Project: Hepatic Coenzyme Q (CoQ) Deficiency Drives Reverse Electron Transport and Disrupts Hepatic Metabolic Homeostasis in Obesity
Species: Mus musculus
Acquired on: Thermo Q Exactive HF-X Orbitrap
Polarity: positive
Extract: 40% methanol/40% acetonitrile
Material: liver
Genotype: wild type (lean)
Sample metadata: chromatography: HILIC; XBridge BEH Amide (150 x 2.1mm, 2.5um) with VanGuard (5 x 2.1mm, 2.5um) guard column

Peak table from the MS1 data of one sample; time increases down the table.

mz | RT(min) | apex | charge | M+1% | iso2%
198.088 | 5.46 | 1.6e5 | - | - | -
359.125 | 5.46 | 1.5e5 | - | - | -
178.123 | 5.46 | 1.3e5 | - | - | -
189.087 | 5.46 | 1.1e5 | - | - | -
147.984 | 5.46 | 1.1e5 | - | - | -
188.007 | 5.46 | 1.0e5 | - | - | -
288.087 | 5.46 | 6.5e4 | - | - | -
133.960 | 5.46 | 6.4e4 | - | - | -
120.081 | 5.46 | 6.2e4 | - | - | -
130.050 | 5.46 | 5.8e4 | - | - | -
250.941 | 5.46 | 5.8e4 | - | - | -
244.079 | 5.46 | 4.2e4 | - | - | -
165.139 | 5.46 | 4.1e4 | - | - | -
172.061 | 5.46 | 3.7e4 | - | - | -
233.051 | 5.46 | 3.3e4 | - | - | -
316.986 | 5.46 | 3.1e4 | - | - | -
398.989 | 5.46 | 2.8e4 | - | - | -
260.009 | 5.46 | 2.8e4 | - | - | -
125.108 | 5.46 | 2.5e4 | - | - | -
315.087 | 5.46 | 2.4e4 | - | - | -
168.150 | 5.46 | 2.3e4 | - | - | -
194.079 | 5.46 | 2.1e4 | - | - | -
253.239 | 5.46 | 2.0e4 | - | - | -
336.153 | 5.46 | 1.9e4 | - | - | -
403.151 | 5.46 | 1.9e4 | - | - | -
280.034 | 5.46 | 1.8e4 | - | - | -
320.065 | 5.46 | 1.7e4 | - | - | -
285.056 | 5.46 | 1.6e4 | - | - | -
241.000 | 5.48 | 1.7e5 | - | - | -
122.082 | 5.48 | 1.6e5 | - | - | -
254.071 | 5.48 | 1.2e5 | - | - | -
148.097 | 5.48 | 1.1e5 | - | - | -
157.061 | 5.48 | 9.6e4 | - | - | -
386.124 | 5.48 | 5.1e4 | - | - | -
220.070 | 5.48 | 4.1e4 | - | - | -
358.368 | 5.48 | 3.1e4 | - | - | -
220.181 | 5.48 | 2.9e4 | - | - | -
259.010 | 5.48 | 2.8e4 | - | - | -
334.137 | 5.48 | 1.9e4 | - | - | -
501.199 | 5.48 | 1.7e4 | - | - | -
192.888 | 5.48 | 1.6e4 | - | - | -
123.965 | 5.50 | 2.1e5 | - | - | -
152.949 | 5.50 | 3.9e4 | - | - | -
145.979 | 5.50 | 3.9e4 | - | - | -
191.154 | 5.50 | 3.7e4 | - | - | -
187.058 | 5.50 | 2.5e4 | - | - | -
147.978 | 5.50 | 2.1e4 | - | - | -
287.092 | 5.50 | 2.0e4 | - | - | -
145.014 | 5.50 | 1.9e4 | - | - | -
519.031 | 5.50 | 1.6e4 | - | - | -
421.063 | 5.52 | 1.0e5 | - | - | -
177.139 | 5.52 | 1.0e5 | - | - | -
243.095 | 5.52 | 7.3e4 | - | - | -
377.007 | 5.52 | 5.6e4 | - | - | -
203.105 | 5.52 | 5.1e4 | - | - | -
443.045 | 5.52 | 3.7e4 | - | - | -
283.032 | 5.52 | 3.6e4 | - | - | -
161.165 | 5.52 | 3.1e4 | - | - | -
481.084 | 5.52 | 3.1e4 | - | - | -
284.964 | 5.52 | 2.7e4 | - | - | -
202.069 | 5.52 | 2.4e4 | - | - | -
278.947 | 5.52 | 2.2e4 | - | - | -
211.058 | 5.52 | 2.1e4 | - | - | -
250.949 | 5.52 | 2.1e4 | - | - | -
202.948 | 5.52 | 1.9e4 | - | - | -
143.019 | 5.52 | 1.9e4 | - | - | -
221.063 | 5.52 | 1.8e4 | - | - | -
197.165 | 5.52 | 1.8e4 | - | - | -
499.028 | 5.52 | 1.7e4 | - | - | -
165.001 | 5.52 | 1.7e4 | - | - | -
308.925 | 5.52 | 1.5e4 | - | - | -
459.102 | 5.55 | 2.1e5 | 1 | 18 | -
219.027 | 5.55 | 1.9e5 | - | - | -
339.060 | 5.55 | 1.9e5 | 1 | 11 | -
219.018 | 5.55 | 1.9e5 | - | - | -
119.118 | 5.55 | 1.6e5 | - | - | -
225.035 | 5.55 | 1.2e5 | - | - | -
176.165 | 5.55 | 1.2e5 | - | - | -
164.007 | 5.55 | 1.2e5 | - | - | -
131.962 | 5.55 | 1.1e5 | - | - | -
200.044 | 5.55 | 1.0e5 | - | - | -
270.131 | 5.55 | 9.4e4 | - | - | -
361.042 | 5.55 | 9.2e4 | - | - | -
384.119 | 5.55 | 7.0e4 | - | - | -
323.003 | 5.55 | 6.6e4 | - | - | -
430.162 | 5.55 | 6.3e4 | - | - | -
256.070 | 5.55 | 5.3e4 | - | - | -
263.061 | 5.55 | 5.1e4 | - | - | -
309.049 | 5.55 | 4.9e4 | - | - | -
240.056 | 5.55 | 4.8e4 | - | - | -
198.098 | 5.55 | 4.8e4 | - | - | -
497.049 | 5.55 | 4.5e4 | - | - | -
156.113 | 5.55 | 4.3e4 | - | - | -
437.028 | 5.55 | 3.8e4 | - | - | -
120.982 | 5.55 | 3.6e4 | - | - | -
289.072 | 5.55 | 3.1e4 | - | - | -
138.993 | 5.55 | 3.1e4 | - | - | -
180.087 | 5.55 | 2.9e4 | - | - | -
360.128 | 5.55 | 2.4e4 | - | - | -
249.028 | 5.55 | 2.3e4 | - | - | -
